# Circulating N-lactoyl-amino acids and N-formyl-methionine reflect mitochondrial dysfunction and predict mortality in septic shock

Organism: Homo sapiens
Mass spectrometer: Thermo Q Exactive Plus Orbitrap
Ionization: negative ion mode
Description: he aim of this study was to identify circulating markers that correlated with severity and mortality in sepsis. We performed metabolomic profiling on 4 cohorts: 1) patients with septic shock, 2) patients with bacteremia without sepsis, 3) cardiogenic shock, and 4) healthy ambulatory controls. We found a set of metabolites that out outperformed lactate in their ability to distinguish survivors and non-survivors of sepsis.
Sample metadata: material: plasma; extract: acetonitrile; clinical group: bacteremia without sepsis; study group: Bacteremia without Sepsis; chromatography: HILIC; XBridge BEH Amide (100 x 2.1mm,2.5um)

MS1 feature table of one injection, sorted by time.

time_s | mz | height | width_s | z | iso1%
417 | 709.051 | 4.1e4 | 22 | - | -
418 | 99.007 | 7.0e5 | 390 | 1 | 3
418 | 293.135 | 7.6e4 | 9 | - | -
418 | 102.064 | 7.6e4 | 295 | - | -
418 | 247.057 | 6.3e4 | 8 | - | -
418 | 449.189 | 5.8e4 | 13 | - | -
418 | 190.934 | 5.7e4 | 7 | - | -
418 | 335.036 | 4.2e4 | 24 | - | -
419 | 116.928 | 2.0e5 | 13 | - | -
419 | 191.048 | 6.9e4 | 18 | - | -
419 | 118.942 | 6.5e4 | 61 | - | -
420 | 73.030 | 5.6e5 | 11 | - | -
420 | 88.040 | 1.4e5 | 10 | - | -
420 | 373.003 | 1.2e5 | 35 | - | -
420 | 439.032 | 8.7e4 | 55 | - | -
420 | 191.057 | 4.0e4 | 17 | - | -
421 | 83.025 | 7.4e5 | 11 | - | -
421 | 88.988 | 3.3e5 | 11 | - | -
421 | 357.029 | 2.3e5 | 43 | 1 | 13
421 | 351.022 | 1.3e5 | 34 | - | -
421 | 253.032 | 8.7e4 | 29 | - | -
421 | 191.034 | 7.8e4 | 13 | - | -
421 | 143.035 | 4.5e4 | 198 | - | -
423 | 307.151 | 1.1e5 | 6 | - | -
423 | 122.025 | 1.0e5 | 193 | - | -
423 | 515.018 | 5.0e4 | 24 | - | -
423 | 300.005 | 4.7e4 | 24 | - | -
424 | 235.009 | 5.4e4 | 8 | - | -
424 | 553.090 | 4.5e4 | 8 | - | -
424 | 313.172 | 4.3e4 | 5 | - | -
424 | 575.071 | 3.9e4 | 10 | - | -
425 | 448.989 | 9.4e4 | 34 | - | -
425 | 411.043 | 7.1e4 | 122 | - | -
425 | 114.936 | 4.7e4 | 8 | - | -
425 | 358.975 | 3.9e4 | 50 | - | -
426 | 342.000 | 7.7e5 | 29 | 1 | 14
426 | 260.998 | 2.4e5 | 30 | - | -
426 | 320.062 | 1.7e5 | 5 | - | -
426 | 143.916 | 1.4e5 | 77 | - | -
426 | 191.108 | 1.0e5 | 7 | - | -
426 | 103.004 | 5.7e4 | 128 | - | -
426 | 427.008 | 5.1e4 | 26 | - | -
426 | 236.024 | 4.5e4 | 26 | - | -
428 | 103.040 | 3.4e5 | 12 | - | -
428 | 190.930 | 8.2e4 | 9 | - | -
428 | 151.984 | 5.4e4 | 25 | - | -
429 | 133.014 | 9.0e5 | 87 | 1 | 6
429 | 349.089 | 1.5e5 | 7 | - | -
429 | 455.007 | 8.6e4 | 66 | - | -
429 | 191.051 | 4.7e4 | 28 | - | -
430 | 91.030 | 2.5e5 | 21 | - | -
430 | 300.991 | 7.2e4 | 24 | - | -
430 | 276.973 | 4.1e4 | 34 | - | -
431 | 120.012 | 2.0e5 | 33 | - | -
432 | 83.025 | 6.6e5 | 236 | - | -
432 | 221.060 | 4.7e4 | 14 | - | -
432 | 126.905 | 4.4e4 | 124 | - | -
434 | 296.038 | 1.7e5 | 38 | - | -
434 | 117.016 | 9.0e4 | 67 | - | -
434 | 248.023 | 5.5e4 | 43 | - | -
434 | 240.001 | 4.9e4 | 34 | - | -
435 | 493.179 | 3.9e4 | 12 | - | -
436 | 165.040 | 2.4e5 | 120 | - | -
436 | 368.059 | 5.1e4 | 10 | - | -
436 | 164.978 | 4.2e4 | 64 | - | -
437 | 135.030 | 5.8e5 | 113 | - | -
437 | 203.067 | 1.3e5 | 53 | - | -
439 | 195.051 | 7.2e5 | 100 | 1 | 7
439 | 88.041 | 1.4e5 | 166 | - | -
439 | 174.041 | 1.1e5 | 65 | - | -
439 | 165.019 | 8.0e4 | 198 | - | -
439 | 149.045 | 3.9e4 | 94 | - | -
440 | 286.974 | 7.4e4 | 60 | - | -
441 | 177.040 | 5.0e4 | 294 | - | -
441 | 273.891 | 4.0e4 | 58 | - | -
443 | 146.046 | 1.0e5 | 165 | - | -
446 | 114.980 | 7.2e4 | 137 | - | -
446 | 200.945 | 5.2e4 | 67 | - | -
446 | 193.035 | 4.5e4 | 90 | - | -
449 | 147.041 | 3.9e4 | 67 | - | -
450 | 168.078 | 5.7e4 | 47 | - | -
450 | 270.943 | 4.4e4 | 51 | - | -
454 | 201.136 | 2.1e5 | 13 | - | -
454 | 213.002 | 4.2e4 | 147 | - | -
457 | 183.016 | 7.1e4 | 103 | - | -
459 | 344.959 | 5.6e4 | 54 | - | -
461 | 107.046 | 1.1e5 | 88 | - | -
461 | 345.015 | 4.4e4 | 51 | - | -
462 | 126.017 | 9.4e4 | 269 | - | -
462 | 328.984 | 8.8e4 | 56 | - | -
463 | 204.971 | 1.7e5 | 60 | - | -
465 | 380.935 | 6.9e4 | 48 | - | -
465 | 142.996 | 6.8e4 | 80 | - | -
465 | 302.948 | 6.2e4 | 54 | - | -
466 | 181.010 | 5.0e5 | 290 | - | -
466 | 262.955 | 1.3e5 | 60 | - | -
466 | 220.945 | 1.2e5 | 61 | - | -
466 | 263.013 | 1.0e5 | 60 | - | -
466 | 204.913 | 4.6e4 | 56 | - | -
467 | 91.030 | 2.2e5 | 56 | - | -
